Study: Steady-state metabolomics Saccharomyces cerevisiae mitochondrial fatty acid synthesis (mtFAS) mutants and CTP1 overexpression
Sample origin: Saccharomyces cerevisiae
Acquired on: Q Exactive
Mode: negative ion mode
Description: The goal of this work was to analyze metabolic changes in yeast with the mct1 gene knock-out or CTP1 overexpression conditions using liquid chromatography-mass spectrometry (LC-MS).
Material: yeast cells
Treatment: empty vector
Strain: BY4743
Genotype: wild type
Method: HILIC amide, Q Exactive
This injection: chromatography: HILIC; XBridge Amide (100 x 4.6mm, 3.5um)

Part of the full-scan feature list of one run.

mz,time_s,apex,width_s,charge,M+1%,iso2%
196.063,151,1.1e7,8,-,-,-
158.047,151,1.0e7,7,-,-,-
93.010,151,1.0e7,7,-,-,-
147.031,151,9.8e6,7,-,-,-
159.031,151,9.7e6,7,-,-,-
120.021,151,8.8e6,3,-,-,-
143.037,151,8.5e6,5,-,-,-
117.021,151,8.3e6,3,-,-,-
170.047,151,7.8e6,7,-,-,-
106.038,151,7.8e6,3,-,-,-
108.021,151,6.1e6,2,-,-,-
104.026,151,5.3e6,4,-,-,-
146.047,152,4.5e6,5,-,-,-
155.037,152,1.5e7,7,-,-,-
141.021,152,7.1e6,2,-,-,-
200.058,153,5.5e6,8,-,-,-
106.045,154,7.3e6,3,-,-,-
298.137,156,1.8e7,4,-,-,-
274.075,156,7.5e6,4,-,-,-
184.044,156,4.4e6,4,-,-,-
90.010,156,2.0e7,1,-,-,-
96.960,157,1.7e7,21,-,-,-
134.047,157,4.6e6,4,-,-,-
90.010,158,3.0e7,1,-,-,-
213.089,158,1.9e7,7,-,-,-
155.037,158,1.6e7,1,-,-,-
122.036,158,1.4e7,5,-,-,-
211.074,158,8.9e6,2,1,9,-
170.047,158,8.8e6,1,-,-,-
143.036,158,7.9e6,1,-,-,-
117.021,158,6.9e6,1,-,-,-
188.058,158,5.8e6,7,-,-,-
141.021,158,5.3e6,1,-,-,-
116.929,158,1.6e7,13,-,-,-
354.088,159,1.9e7,2,1,28,-
149.061,159,2.1e7,4,-,-,-
315.100,159,5.9e6,4,-,-,-
357.113,159,5.8e6,4,1,25,-
145.087,159,5.5e6,4,-,-,-
106.037,160,5.8e6,3,-,-,-
141.021,160,5.4e6,1,-,-,-
134.060,161,4.7e6,9,-,-,-
427.322,162,5.1e6,3,1,34,-
90.010,162,2.3e7,1,1,4,-
155.037,162,1.1e7,2,-,-,-
170.047,162,7.5e6,1,-,-,-
159.031,162,6.5e6,3,-,-,-
143.037,162,6.0e6,2,-,-,-
108.021,162,5.3e6,3,-,-,-
99.020,162,5.0e6,9,-,-,-
479.160,163,1.7e7,4,-,-,-
315.254,163,9.7e6,4,-,-,-
85.029,164,5.2e6,2,-,-,-
128.018,164,1.6e7,2,1,7,5
115.077,164,5.8e6,2,-,-,-
116.051,164,5.5e6,3,-,-,-
87.009,164,2.6e7,2,1,4,-
121.030,164,1.5e7,3,-,-,-
131.072,164,1.1e7,3,-,-,-
126.002,164,9.5e6,2,-,-,-
165.056,164,8.1e6,6,-,-,-
457.332,164,7.0e6,2,1,32,-
101.025,164,1.8e7,3,1,7,-
277.123,164,7.6e6,1,-,-,-
334.114,164,7.6e6,1,1,11,-
169.992,164,7.3e6,2,-,-,-
134.047,164,6.7e6,2,-,-,-
450.262,164,6.5e6,2,1,29,-
235.088,164,5.1e6,2,-,-,-
146.036,165,2.0e7,1,-,-,-
155.037,165,1.6e7,1,-,-,-
182.047,165,1.2e7,1,-,-,-
196.063,165,1.1e7,1,-,-,-
158.047,165,9.8e6,1,-,-,-
106.045,165,9.5e6,2,-,-,-
147.031,165,9.1e6,1,-,-,-
159.031,165,8.0e6,1,-,-,-
170.047,165,7.6e6,1,-,-,-
252.100,165,6.9e6,9,-,-,-
141.021,165,6.2e6,1,-,-,-
117.021,165,5.8e6,1,-,-,-
135.032,165,5.1e6,7,-,-,-
130.046,165,4.3e6,1,-,-,-
82.030,165,4.9e6,3,-,-,-
357.155,166,2.8e7,1,1,20,-
343.140,166,2.8e7,4,1,16,-
335.108,166,1.3e7,3,1,21,-
134.047,166,1.0e7,1,-,-,-
85.030,166,7.3e6,2,-,-,-
113.025,166,6.4e6,1,-,-,-
313.129,166,6.2e6,1,-,-,-
71.014,166,5.8e6,2,-,-,-
788.545,166,4.5e6,4,1,53,-
771.530,166,7.6e6,3,-,-,-
116.026,166,1.8e7,2,-,-,-
155.037,166,1.1e7,2,-,-,-
200.094,166,8.5e6,3,1,12,-
120.021,166,7.6e6,2,-,-,-
227.105,166,4.8e6,5,-,-,-
535.315,168,7.4e6,3,1,24,-
121.030,168,7.2e6,3,-,-,-
134.047,169,1.7e7,3,-,-,-
136.052,169,1.2e7,3,-,-,-
175.063,169,1.2e7,3,-,-,-
150.067,169,9.7e6,6,-,-,-
202.074,169,6.5e6,3,-,-,-
82.030,169,5.4e6,3,-,-,-
106.045,169,4.9e6,5,-,-,-
141.021,169,4.4e6,2,-,-,-
121.030,170,7.4e6,1,-,-,-
239.105,170,5.0e6,3,-,-,-
171.068,170,2.9e7,3,1,9,-
90.010,170,2.5e7,1,-,-,-
159.068,170,2.3e7,3,-,-,-
134.036,170,2.1e7,3,-,-,-
133.052,170,2.0e7,3,1,6,-
92.026,170,1.7e7,2,-,-,-
146.036,170,1.7e7,1,1,9,-
186.079,170,1.6e7,3,-,-,-
148.052,170,1.5e7,7,1,9,-
198.079,170,1.5e7,3,1,12,-
122.036,170,1.4e7,3,1,6,-
89.015,170,1.3e7,2,-,-,-
225.089,170,1.3e7,2,1,12,-
156.057,170,1.0e7,7,-,-,-
155.037,170,1.0e7,2,-,-,-
184.063,170,1.0e7,3,-,-,-
173.047,170,1.0e7,3,-,-,-
210.079,170,9.2e6,2,-,-,-
183.068,170,8.6e6,3,-,-,-
149.047,170,8.6e6,3,-,-,-
237.089,170,8.6e6,2,-,-,-
187.063,170,7.9e6,3,-,-,-
147.031,170,7.8e6,2,-,-,-
143.037,170,7.8e6,1,-,-,-
185.083,170,7.8e6,3,-,-,-
119.025,170,7.8e6,3,-,-,-
160.052,170,7.7e6,3,-,-,-
214.073,170,7.7e6,2,-,-,-
169.052,170,7.6e6,3,1,10,-
182.047,170,7.2e6,2,-,-,-
161.047,170,7.1e6,10,-,-,-
159.031,170,6.8e6,1,-,-,-
177.078,170,6.1e6,2,-,-,-
115.030,170,6.0e6,2,-,-,-
212.094,170,6.0e6,7,-,-,-
82.030,170,5.9e6,1,-,-,-
117.021,170,5.9e6,1,-,-,-
170.047,170,5.8e6,3,-,-,-
223.074,170,5.4e6,3,-,-,-
107.038,170,5.0e6,1,-,-,-
158.036,170,4.8e6,2,-,-,-
164.047,170,4.4e6,6,-,-,-
174.079,170,4.4e6,8,-,-,-
82.030,171,4.6e6,1,-,-,-
552.331,171,5.3e6,4,1,34,-
121.030,172,6.5e6,2,-,-,-
90.010,172,2.3e7,1,-,-,-
146.036,172,1.5e7,1,-,-,-
155.037,172,9.6e6,1,-,-,-
120.021,172,7.9e6,1,-,-,-
182.047,172,7.4e6,1,-,-,-
143.037,172,7.4e6,1,-,-,-
147.031,172,7.2e6,1,-,-,-
159.031,172,6.0e6,1,-,-,-
170.047,172,5.8e6,1,-,-,-
117.021,172,5.5e6,1,-,-,-
108.021,172,5.5e6,1,-,-,-
141.021,172,4.5e6,1,-,-,-
134.895,172,7.2e6,1,-,-,-
296.082,173,6.3e6,8,-,-,-
121.030,173,6.6e6,2,1,7,-
82.030,174,5.0e6,2,-,-,-
121.030,174,6.6e6,2,-,-,-
113.061,175,1.1e7,11,-,-,-
134.895,175,1.1e7,2,-,-,-
90.010,175,2.5e7,2,-,-,-
116.026,175,1.8e7,2,-,-,-
146.036,175,1.7e7,2,-,-,-
155.037,175,1.1e7,2,1,9,-
182.047,175,7.7e6,2,-,-,-
159.031,175,7.6e6,2,-,-,-
120.021,175,7.5e6,3,-,-,-
147.031,175,7.4e6,2,-,-,-
143.037,175,7.3e6,2,-,-,-
223.074,175,5.7e6,2,-,-,-
117.021,175,5.7e6,2,-,-,-
170.047,175,5.7e6,2,-,-,-
82.030,175,5.6e6,1,-,-,-
106.045,175,5.5e6,2,-,-,-
96.960,177,1.2e7,11,-,-,-
121.030,178,6.8e6,3,1,7,-
134.895,178,1.1e7,1,-,-,-
211.074,178,7.3e6,1,-,-,-
182.047,178,6.9e6,1,-,-,-
170.047,178,5.9e6,1,-,-,-
121.030,179,5.6e6,1,-,-,-
82.030,180,6.9e6,3,-,-,-
106.038,180,4.6e6,3,-,-,-
172.063,180,2.0e7,2,1,10,-
146.036,180,1.6e7,2,1,7,-
92.026,180,1.6e7,3,-,-,-
116.026,180,1.6e7,3,1,6,-
198.079,180,1.4e7,2,-,-,-
225.089,180,1.1e7,2,1,11,-
184.063,180,1.1e7,2,-,-,-
196.063,180,9.1e6,2,-,-,-
173.047,180,8.9e6,2,1,11,-
210.079,180,8.4e6,2,-,-,-
187.063,180,8.2e6,2,-,-,-
147.031,180,8.1e6,2,-,-,-
119.025,180,8.1e6,2,-,-,-
169.052,180,7.8e6,2,-,-,-
149.047,180,7.7e6,3,-,-,-
161.047,180,7.4e6,2,-,-,-
182.047,180,7.3e6,2,-,-,-
211.074,180,6.5e6,2,-,-,-
237.089,180,6.5e6,2,-,-,-
252.100,180,6.0e6,1,-,-,-
214.074,180,5.7e6,2,-,-,-
170.047,180,5.5e6,2,-,-,-
202.074,180,5.5e6,3,-,-,-
200.058,180,4.7e6,2,-,-,-
188.058,180,4.7e6,2,-,-,-
158.036,180,4.4e6,2,-,-,-
223.074,180,4.4e6,2,-,-,-
90.010,180,2.6e7,2,1,5,5
122.036,180,1.5e7,3,1,7,-
155.037,180,1.1e7,2,1,9,-
89.015,180,1.1e7,3,-,-,-
120.021,180,8.2e6,2,-,-,-
159.031,180,7.7e6,2,-,-,-
143.037,180,7.5e6,2,-,-,-
158.047,180,7.0e6,2,-,-,-
141.021,180,5.9e6,1,-,-,-
106.045,180,5.9e6,2,-,-,-
117.021,180,5.2e6,2,-,-,-
108.021,180,4.7e6,2,-,-,-
82.030,181,5.2e6,2,-,-,-
121.030,182,5.4e6,4,-,-,-
134.895,182,6.9e6,1,-,-,-
82.030,183,4.6e6,2,-,-,-
134.895,184,6.5e6,1,-,-,-
131.072,184,1.1e7,11,-,-,-
90.010,185,2.5e7,1,-,-,-
116.026,185,1.9e7,1,-,-,-
122.036,185,1.9e7,1,-,-,-
146.036,185,1.8e7,1,-,-,-
89.015,185,1.3e7,1,-,-,-
155.037,185,1.1e7,1,-,-,-
147.031,185,8.0e6,1,-,-,-
120.021,185,8.0e6,1,-,-,-
143.037,185,7.8e6,1,-,-,-
182.047,185,7.4e6,1,-,-,-
159.031,185,6.6e6,2,-,-,-
108.021,185,5.8e6,1,-,-,-
117.021,185,5.8e6,1,-,-,-
170.047,185,5.6e6,2,-,-,-
104.026,185,5.1e6,1,-,-,-
149.061,186,5.0e6,11,-,-,-
107.045,187,2.9e7,1,-,-,-
90.010,187,2.5e7,1,1,4,-
116.026,187,1.8e7,1,1,6,3
172.063,187,1.7e7,2,1,9,-
155.037,187,9.6e6,1,-,-,-
120.021,187,7.7e6,1,-,-,-
143.036,187,7.4e6,1,-,-,-
159.031,187,6.3e6,1,-,-,-
170.047,187,5.5e6,1,-,-,-
108.021,187,5.0e6,1,-,-,-
141.021,187,4.5e6,1,-,-,-
133.052,187,2.1e7,1,-,-,-
92.026,187,1.7e7,1,-,-,-
147.068,187,1.7e7,7,-,-,-
146.036,187,1.5e7,1,-,-,-
89.015,187,1.2e7,1,-,-,-
107.025,187,1.1e7,1,-,-,-
119.025,187,8.5e6,1,-,-,-
82.030,187,8.2e6,3,-,-,-
147.031,187,7.7e6,1,-,-,-
158.047,187,6.6e6,1,-,-,-
117.021,187,5.3e6,1,-,-,-
85.004,188,5.5e6,90,-,-,-
90.010,189,1.9e7,2,-,-,-
186.079,189,1.5e7,13,-,-,-
198.079,189,1.5e7,13,1,9,-
225.089,189,1.0e7,2,1,14,-
156.057,189,1.0e7,6,-,-,-
184.063,189,9.3e6,3,-,-,-
210.079,189,8.8e6,10,-,-,-
237.089,189,7.8e6,2,1,14,-
196.063,189,7.8e6,12,-,-,-
212.094,189,6.6e6,13,-,-,-
182.047,189,6.3e6,2,-,-,-
211.074,189,5.7e6,2,1,12,-
223.074,189,5.2e6,2,-,-,-
108.057,189,4.9e6,7,-,-,-
252.100,189,4.8e6,3,-,-,-
174.079,189,4.5e6,13,-,-,-
87.009,190,1.5e7,15,1,5,-
134.895,190,1.4e7,2,-,-,-
136.892,190,4.4e6,3,-,-,-
128.018,190,4.8e6,3,-,-,-
106.045,191,4.8e6,2,-,-,-
342.087,191,4.3e6,10,-,-,-
135.051,192,6.7e6,3,-,-,-
126.002,192,4.3e6,20,-,-,-
174.067,192,4.6e6,9,-,-,-
297.086,193,4.4e6,9,-,-,-
339.088,193,8.3e6,9,-,-,-
396.007,193,6.8e6,2,-,-,-
275.069,193,5.2e6,7,-,-,-
94.981,193,4.8e6,2,-,-,-
134.895,194,5.1e6,1,-,-,-
185.083,194,9.2e6,13,-,-,-
189.078,194,7.8e6,13,-,-,-
119.062,194,4.9e6,13,-,-,-
105.046,194,1.8e7,13,-,-,-
124.052,194,1.7e7,6,-,-,-
96.960,194,1.5e7,35,-,-,-
136.052,194,1.2e7,6,-,-,-
146.073,194,1.0e7,13,-,-,-
82.030,194,8.3e6,1,-,-,-
149.047,194,7.5e6,6,-,-,-
506.325,194,6.9e6,3,1,28,-
134.051,195,8.9e6,5,-,-,-
108.057,195,4.9e6,6,-,-,-
107.045,195,2.5e7,4,-,-,-
133.052,195,1.7e7,4,-,-,-
144.057,195,1.7e7,13,-,-,-
163.063,195,1.6e7,12,1,9,-
150.067,195,1.2e7,11,-,-,-
183.068,195,1.1e7,13,-,-,-
123.057,195,9.7e6,20,1,7,-
160.052,195,8.6e6,12,-,-,-
106.045,195,5.4e6,3,-,-,-
81.046,195,5.2e6,8,-,-,-
158.036,195,4.8e6,12,-,-,-
107.038,195,4.6e6,2,-,-,-
134.073,195,4.3e6,13,-,-,-
148.052,196,1.8e7,13,-,-,-
92.026,196,1.5e7,3,1,6,-
115.030,196,6.6e6,6,-,-,-
135.051,196,7.5e6,7,-,-,-
156.057,197,9.7e6,7,-,-,-
82.030,197,7.9e6,4,-,-,-
95.025,197,7.8e6,6,-,-,-
110.036,197,5.6e6,6,-,-,-
159.068,197,2.3e7,13,-,-,-
134.036,197,2.2e7,12,1,7,-
162.067,197,8.4e6,10,-,-,-
164.047,197,4.3e6,13,-,-,-
205.073,197,5.1e6,9,-,-,-
94.981,197,7.7e6,1,-,-,-
356.103,198,8.0e6,2,1,15,-
170.997,198,5.5e6,1,-,-,-
133.052,199,1.2e7,3,-,-,-
82.030,199,5.5e6,1,-,-,-
111.020,199,4.4e6,16,-,-,-
173.083,199,9.9e6,13,-,-,-
169.052,199,7.3e6,13,-,-,-
202.074,199,6.2e6,8,-,-,-
214.073,199,6.0e6,9,-,-,-
216.089,199,5.0e6,12,-,-,-
158.073,199,4.9e6,13,-,-,-
201.078,199,4.8e6,12,-,-,-
134.895,200,1.4e7,1,-,-,-
478.294,200,1.4e7,4,1,27,-
134.895,202,1.1e7,2,-,-,-
106.043,202,2.7e7,2,-,-,-
133.052,202,1.8e7,4,-,-,-
172.063,202,1.8e7,6,-,-,-
122.036,202,1.7e7,4,1,6,-
116.026,202,1.7e7,5,-,-,-
150.067,202,1.2e7,4,-,-,-
107.025,202,1.2e7,3,-,-,-
187.063,202,9.2e6,7,-,-,-
161.047,202,8.2e6,5,-,-,-
120.021,202,7.6e6,4,-,-,-
170.047,202,6.4e6,3,-,-,-
211.074,202,6.0e6,4,-,-,-
188.058,202,5.9e6,2,-,-,-
108.021,202,5.5e6,4,-,-,-
158.036,202,5.0e6,7,-,-,-
228.089,202,4.6e6,7,-,-,-
190.074,202,4.5e6,7,-,-,-
82.030,203,6.6e6,3,-,-,-
82.030,204,7.5e6,1,-,-,-
134.895,204,1.4e7,2,-,-,-
134.047,204,9.7e6,2,-,-,-
200.094,205,8.3e6,6,-,-,-
171.068,205,3.0e7,7,-,-,-
90.010,205,1.8e7,1,-,-,-
146.036,205,1.6e7,5,-,-,-
133.052,205,1.5e7,1,-,-,-
89.015,205,1.1e7,5,1,5,-
175.063,205,1.1e7,7,-,-,-
150.067,205,1.1e7,3,-,-,-
173.047,205,1.0e7,7,-,-,-
155.037,205,8.8e6,6,-,-,-
